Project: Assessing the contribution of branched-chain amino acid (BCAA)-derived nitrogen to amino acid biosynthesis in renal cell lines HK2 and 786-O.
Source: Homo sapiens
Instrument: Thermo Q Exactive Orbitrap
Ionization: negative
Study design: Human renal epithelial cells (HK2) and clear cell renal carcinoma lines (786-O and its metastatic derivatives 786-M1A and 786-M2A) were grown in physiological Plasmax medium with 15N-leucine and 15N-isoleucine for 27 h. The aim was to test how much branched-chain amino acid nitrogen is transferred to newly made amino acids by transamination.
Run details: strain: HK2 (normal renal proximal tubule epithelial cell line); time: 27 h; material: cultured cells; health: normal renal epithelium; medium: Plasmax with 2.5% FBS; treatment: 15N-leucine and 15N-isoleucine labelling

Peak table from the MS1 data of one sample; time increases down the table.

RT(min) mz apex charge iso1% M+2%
6.58 439.874 1.4e5 - - -
6.58 518.848 1.4e5 1 51 -
6.58 207.978 1.4e5 - - -
6.58 292.891 1.2e5 - - -
6.58 306.076 1.2e5 - - -
6.58 136.877 1.1e5 - - -
6.58 458.882 1.1e5 - - -
6.58 370.867 9.0e4 - - -
6.58 162.838 8.5e4 - - -
6.58 413.878 8.4e4 - - -
6.58 348.875 8.1e4 - - -
6.58 304.015 7.6e4 - - -
6.61 174.946 3.7e5 - - -
6.61 132.946 3.2e5 - - -
6.61 239.003 1.6e5 - - -
6.61 162.842 1.3e5 - - -
6.61 212.838 1.1e5 - - -
6.61 205.074 9.9e4 - - -
6.61 474.841 9.8e4 - - -
6.61 138.875 8.7e4 - - -
6.61 355.918 8.5e4 - - -
6.61 284.774 7.1e4 - - -
6.61 301.931 6.0e4 - - -
6.61 286.771 5.5e4 - - -
6.61 154.928 5.5e4 - - -
6.61 510.874 5.4e4 - - -
6.61 306.012 5.4e4 - - -
6.63 311.911 6.6e5 - - -
6.63 130.889 6.6e5 1 14 41
6.63 150.886 3.6e5 - - -
6.63 210.841 2.5e5 - - -
6.63 315.904 2.0e5 - - -
6.63 379.908 1.6e5 - - -
6.63 154.880 1.4e5 - - -
6.63 134.943 1.1e5 - - -
6.63 264.780 7.2e4 - - -
6.63 202.828 6.3e4 - - -
6.63 517.851 5.9e4 - - -
6.63 361.973 5.7e4 - - -
6.63 395.868 5.2e4 - - -
6.65 99.925 2.0e5 - - -
6.65 262.783 1.1e5 - - -
6.65 235.930 8.9e4 - - -
6.65 78.959 8.0e4 - - -
6.65 129.892 7.9e4 - - -
6.65 204.824 7.2e4 - - -
6.67 144.869 4.4e5 - - -
6.67 356.914 2.0e5 - - -
6.67 236.927 1.9e5 - - -
6.67 148.863 1.6e5 - - -
6.67 434.892 1.4e5 - - -
6.67 98.974 1.4e5 - - -
6.67 233.933 1.2e5 - - -
6.69 234.930 4.5e5 - - -
6.69 302.927 1.1e5 - - -
6.71 253.941 2.1e5 - - -
6.71 242.960 6.2e4 - - -
6.73 254.938 4.8e5 - - -
6.73 146.866 4.3e5 - - -
6.73 96.960 1.1e5 - - -
6.75 329.922 7.8e5 - - -
6.75 111.020 2.0e5 - - -
6.75 199.953 2.0e5 - - -
6.75 334.911 1.1e5 - - -
6.75 357.915 9.0e4 - - -
6.75 435.891 7.2e4 - - -
6.75 255.937 6.0e4 - - -
6.77 436.888 7.3e4 - - -
6.77 212.882 5.5e4 - - -
6.79 406.901 1.6e5 1 27 -
6.79 433.895 7.4e4 - - -
6.81 257.924 2.4e5 - - -
6.81 259.920 1.8e5 - - -
6.81 277.930 1.4e5 - - -
6.81 76.970 1.1e5 - - -
6.81 360.010 7.9e4 - - -
6.84 276.931 7.2e5 - - -
6.84 200.950 1.2e5 - - -
6.84 260.917 1.0e5 - - -
6.84 278.936 6.8e4 - - -
6.86 197.807 5.1e5 - - -
6.86 197.957 4.1e5 - - -
6.86 195.810 3.9e5 - - -
6.86 245.042 3.1e5 - - -
6.86 162.842 2.7e5 - - -
6.86 164.839 2.1e5 - - -
6.86 132.886 1.9e5 - - -
6.86 218.032 1.7e5 - - -
6.86 180.859 5.9e4 - - -
6.86 288.876 5.6e4 - - -
6.86 178.858 5.1e4 - - -
6.88 275.934 2.0e5 - - -
6.88 100.971 6.6e4 - - -
6.90 282.032 2.7e5 - - -
6.90 87.008 1.9e5 - - -
6.90 318.009 1.2e5 - - -
6.90 278.928 8.7e4 - - -
6.90 247.039 8.7e4 - - -
6.90 464.980 4.9e4 - - -
6.92 319.005 4.4e5 1 17 39
6.92 251.944 2.9e5 - - -
6.92 76.970 1.1e5 - - -
6.94 179.055 2.1e5 - - -
6.94 96.972 1.2e5 - - -
6.94 96.966 1.2e5 - - -
6.94 96.977 9.3e4 - - -
6.94 247.060 8.1e4 - - -
6.94 215.009 5.0e4 - - -
6.96 216.035 4.6e5 - - -
6.96 108.902 1.2e5 - - -
6.99 96.960 1.6e5 - - -
6.99 126.903 1.2e5 - - -
7.01 117.019 5.1e5 - - -
7.01 87.008 2.7e5 - - -
7.03 346.890 1.9e5 - - -
7.03 96.979 9.1e4 - - -
7.03 197.972 8.8e4 - - -
7.03 348.887 8.8e4 - - -
7.05 87.045 5.4e5 - - -
7.05 150.889 1.8e5 - - -
7.05 96.967 1.3e5 - - -
7.07 193.978 1.1e5 - - -
7.07 144.969 7.1e4 - - -
7.07 301.982 5.5e4 - - -
7.07 303.979 5.1e4 - - -
7.07 98.963 4.9e4 - - -
7.09 140.975 1.7e5 - - -
7.09 195.975 1.5e5 - - -
7.09 87.972 8.6e4 - - -
7.09 110.899 8.3e4 - - -
7.09 144.991 5.9e4 - - -
7.11 183.081 3.7e5 - - -
7.11 97.973 2.2e5 1 15 -
7.11 142.972 1.9e5 - - -
7.11 178.054 9.4e4 - - -
7.11 96.960 8.8e4 - - -
7.11 89.969 8.4e4 - - -
7.11 112.016 6.5e4 - - -
7.13 286.879 7.3e4 - - -
7.13 152.886 6.4e4 - - -
7.13 328.924 5.7e4 - - -
7.15 112.985 3.7e5 - - -
7.15 88.004 3.2e5 - - -
7.15 131.034 2.2e5 - - -
7.15 142.050 2.1e5 - - -
7.15 130.050 1.8e5 - - -
7.15 98.974 1.6e5 - - -
7.15 145.050 1.5e5 - - -
7.15 102.019 1.3e5 - - -
7.15 216.964 1.0e5 - - -
7.15 118.899 9.2e4 - - -
7.15 112.999 7.2e4 - - -
7.15 248.978 5.3e4 - - -
7.18 87.008 2.5e5 - - -
7.18 116.035 2.5e5 - - -
7.18 518.848 5.1e4 - - -
7.20 248.053 3.5e5 1 10 -
7.20 234.047 1.9e5 - - -
7.20 128.900 9.7e4 - - -
7.22 216.042 3.8e5 - - -
7.22 232.050 2.8e5 - - -
7.22 132.886 2.3e5 - - -
7.22 256.029 1.8e5 - - -
7.22 371.946 1.7e5 - - -
7.22 218.039 1.5e5 - - -
7.22 373.943 9.9e4 - - -
7.22 204.040 7.9e4 - - -
7.22 105.019 7.7e4 - - -
7.22 168.077 7.7e4 - - -
7.22 295.051 7.6e4 - - -
7.22 138.875 7.2e4 - - -
7.22 376.117 6.8e4 - - -
7.22 431.902 6.2e4 - - -
7.22 311.901 5.2e4 - - -
7.22 164.839 4.9e4 - - -
7.24 87.045 8.0e5 - - -
7.24 391.025 5.9e5 - - -
7.24 233.923 4.6e5 - - -
7.24 361.006 3.8e5 - - -
7.24 193.013 3.2e5 - - -
7.24 469.002 2.6e5 - - -
7.24 254.032 2.6e5 - - -
7.24 114.030 1.8e5 - - -
7.24 392.023 1.5e5 - - -
7.24 369.949 1.4e5 - - -
7.24 195.009 1.3e5 - - -
7.24 269.058 1.1e5 - - -
7.24 360.010 1.1e5 - - -
7.24 139.984 1.0e5 - - -
7.24 393.155 9.3e4 - - -
7.24 442.866 8.7e4 - - -
7.24 136.877 8.2e4 - - -
7.24 163.024 8.0e4 - - -
7.24 395.152 7.9e4 - - -
7.24 162.842 7.0e4 - - -
7.24 316.980 6.9e4 - - -
7.24 177.033 6.4e4 - - -
7.24 438.983 6.3e4 - - -
7.24 189.095 6.0e4 - - -
7.24 377.147 5.9e4 - - -
7.24 99.008 5.7e4 - - -
7.24 345.009 5.7e4 - - -
7.24 170.101 5.2e4 - - -
7.24 181.028 5.1e4 - - -
7.24 397.197 5.1e4 - - -
7.26 112.017 7.8e5 - - -
7.26 130.957 7.4e5 - - -
7.26 364.888 7.4e5 1 18 53
7.26 212.928 6.8e5 - - -
7.26 243.061 4.9e5 1 13 -
7.26 290.905 2.5e5 - - -
7.26 128.035 2.3e5 - - -
7.26 238.024 1.6e5 - - -
7.26 242.103 1.5e5 - - -
7.26 171.102 1.0e5 - - -
7.26 244.058 1.0e5 - - -
7.26 117.055 9.5e4 - - -
7.26 130.087 9.2e4 - - -
7.26 108.937 7.8e4 - - -
7.26 348.875 7.7e4 - - -
7.26 146.045 5.9e4 - - -
7.26 489.860 5.8e4 - - -
7.26 347.136 5.3e4 - - -
7.26 103.003 5.3e4 - - -
7.28 162.040 7.6e5 - - -
7.28 114.056 7.1e5 - - -
7.28 273.100 6.4e5 1 16 33
7.28 329.151 3.3e5 - - -
7.28 84.009 3.2e5 - - -
7.28 132.030 1.4e5 - - -
7.28 328.168 1.1e5 - - -
7.28 147.029 7.5e4 - - -
7.28 173.045 6.0e4 - - -
7.30 132.954 3.8e5 - - -
7.30 76.970 1.8e5 - - -
7.30 137.891 1.4e5 - - -
7.30 331.148 1.1e5 - - -
7.30 269.900 1.0e5 - - -
7.30 429.904 9.7e4 - - -
7.30 189.076 8.2e4 - - -
7.30 226.108 8.1e4 - - -
7.30 153.868 7.6e4 - - -
7.30 119.034 7.4e4 - - -
7.30 215.092 7.0e4 - - -
7.30 187.097 6.6e4 - - -
7.30 427.907 6.2e4 - - -
7.30 173.081 6.0e4 - - -
7.30 191.019 5.8e4 - - -
7.30 487.863 5.6e4 - - -
7.30 244.118 5.6e4 - - -
7.30 328.755 5.6e4 - - -
7.30 138.889 5.3e4 - - -
7.30 144.066 5.1e4 - - -
7.32 268.900 5.8e5 - - -
7.32 270.898 2.9e5 - - -
7.32 256.235 1.1e5 - - -
7.32 256.058 1.0e5 - - -
7.32 239.128 7.5e4 - - -
7.32 265.147 7.4e4 - - -
7.32 201.076 7.3e4 - - -
7.32 233.102 6.9e4 - - -
7.32 411.088 6.0e4 - - -
7.32 94.992 5.9e4 - - -
7.32 236.105 5.2e4 - - -
7.32 259.075 5.1e4 - - -
7.32 309.169 4.9e4 - - -
7.34 103.999 5.2e5 - - -
7.34 172.842 1.1e5 - - -
7.34 161.045 1.0e5 - - -
7.34 118.951 9.8e4 - - -
7.34 417.178 9.4e4 - - -
7.34 174.839 7.9e4 - - -
7.34 76.959 6.1e4 - - -
7.34 330.155 5.9e4 - - -
7.34 131.956 5.9e4 - - -
7.34 289.069 5.5e4 - - -
7.34 160.097 5.3e4 - - -
7.37 222.097 7.1e5 1 8 -
7.37 138.019 6.8e5 - - -
7.37 82.954 1.8e5 - - -
7.37 125.900 1.5e5 - - -
7.37 174.828 1.3e5 - - -
7.37 211.133 7.6e4 - - -
7.37 84.951 7.6e4 - - -
7.37 258.981 5.5e4 - - -
7.37 260.979 5.4e4 - - -
7.39 101.024 5.8e5 1 6 -
7.39 171.138 5.4e5 - - -
7.39 172.829 3.0e5 - - -
7.39 154.036 2.4e5 - - -
7.39 254.881 1.9e5 - - -
7.39 219.163 8.2e4 - - -
7.39 206.103 5.7e4 - - -
7.39 202.048 5.6e4 - - -
7.39 132.862 5.5e4 - - -
7.39 178.841 4.9e4 - - -
7.41 114.056 6.9e5 1 10 -
7.41 129.092 4.7e5 - - -
7.41 252.883 1.5e5 - - -
7.41 153.071 8.1e4 - - -
7.41 199.804 7.5e4 - - -
7.41 284.267 7.0e4 - - -
7.41 199.133 6.3e4 - - -
7.41 100.040 6.1e4 - - -
7.41 176.842 6.0e4 - - -
7.43 170.832 5.6e5 - - -
7.43 195.810 8.0e4 - - -
7.43 155.071 6.5e4 - - -
7.45 168.835 3.9e5 - - -
7.45 135.970 1.5e5 - - -
7.45 163.076 5.5e4 - - -
7.45 238.884 5.1e4 - - -
7.47 138.019 6.4e5 - - -
7.47 92.928 4.6e5 - - -
7.47 197.807 1.1e5 - - -
7.47 130.095 5.5e4 - - -
7.49 173.828 7.1e5 - - -
7.49 168.024 5.9e5 - - -
7.49 346.878 1.5e5 - - -
7.49 119.947 1.4e5 - - -
7.49 174.828 1.1e5 - - -
7.49 92.021 8.7e4 - - -
7.49 167.013 7.5e4 - - -
7.49 155.107 7.5e4 - - -
7.52 224.979 1.9e5 - - -
7.52 175.825 8.5e4 - - -
7.52 167.028 7.4e4 - - -
7.54 123.902 8.8e5 - - -
7.54 121.029 7.5e5 - - -
7.54 138.019 6.7e5 1 9 -
7.54 335.048 6.0e5 1 12 -
7.54 125.900 3.1e5 - - -
7.54 165.005 2.3e5 - - -
7.54 168.018 1.6e5 - - -
7.54 183.015 1.4e5 - - -
7.54 114.936 1.4e5 - - -
7.54 219.184 8.0e4 - - -
7.54 215.781 7.3e4 - - -
7.54 113.060 6.9e4 - - -
7.54 220.992 5.0e4 - - -
7.56 166.013 2.2e5 - - -
7.56 180.925 1.1e5 - - -
7.56 198.892 7.3e4 - - -
7.56 226.976 6.5e4 - - -
7.58 182.031 7.8e5 1 8 -
7.58 129.092 5.3e5 - - -
7.58 125.097 9.0e4 - - -
7.58 169.024 7.1e4 - - -
7.58 211.785 6.0e4 - - -
7.58 202.997 5.8e4 - - -
7.60 189.002 1.3e5 - - -
7.60 139.026 9.9e4 - - -
7.60 213.783 8.8e4 - - -
7.60 251.998 5.8e4 - - -
7.62 213.185 8.0e4 - - -
7.64 165.040 6.9e5 1 6 5
7.64 167.013 6.9e4 - - -
7.66 285.045 7.6e4 - - -
7.66 286.890 6.3e4 - - -
7.66 217.037 5.7e4 - - -
7.66 228.994 5.0e4 - - -
7.69 129.092 4.9e5 - - -
7.69 116.928 3.1e5 - - -
7.69 213.078 1.2e5 - - -
7.69 246.897 7.9e4 - - -
7.69 94.993 6.5e4 - - -
7.69 239.029 5.8e4 - - -
7.75 260.997 2.8e5 1 8 95
7.77 116.928 3.8e5 - - -
7.77 371.135 6.4e4 - - -
7.77 243.045 5.4e4 - - -
7.79 76.970 2.1e5 - - -
7.79 127.897 2.0e5 - - -
7.79 203.053 1.7e5 - - -
7.79 352.861 6.1e4 - - -
7.79 94.993 5.9e4 - - -
7.79 217.058 5.4e4 - - -
7.81 90.971 2.9e5 - - -
7.81 160.014 6.7e4 - - -
7.83 172.142 6.4e4 - - -
7.85 244.066 2.4e5 - - -
7.85 219.185 9.5e4 - - -
7.88 174.828 5.6e4 - - -
7.90 135.029 2.1e5 - - -
7.90 135.970 1.5e5 - - -
7.90 164.038 1.1e5 - - -
7.92 114.056 5.0e5 - - -
7.92 95.980 3.2e5 - - -
7.92 92.928 1.6e5 - - -
7.92 244.170 6.8e4 - - -
7.94 142.050 5.9e4 - - -
7.98 154.947 4.3e5 - - -
7.98 253.092 5.7e4 - - -
8.00 94.992 6.1e4 - - -
8.02 80.917 1.3e5 - - -
8.07 90.971 3.2e5 - - -
8.07 223.797 3.0e5 - - -
8.07 127.897 2.8e5 - - -
8.07 225.795 1.9e5 - - -
8.07 267.024 1.6e5 - - -
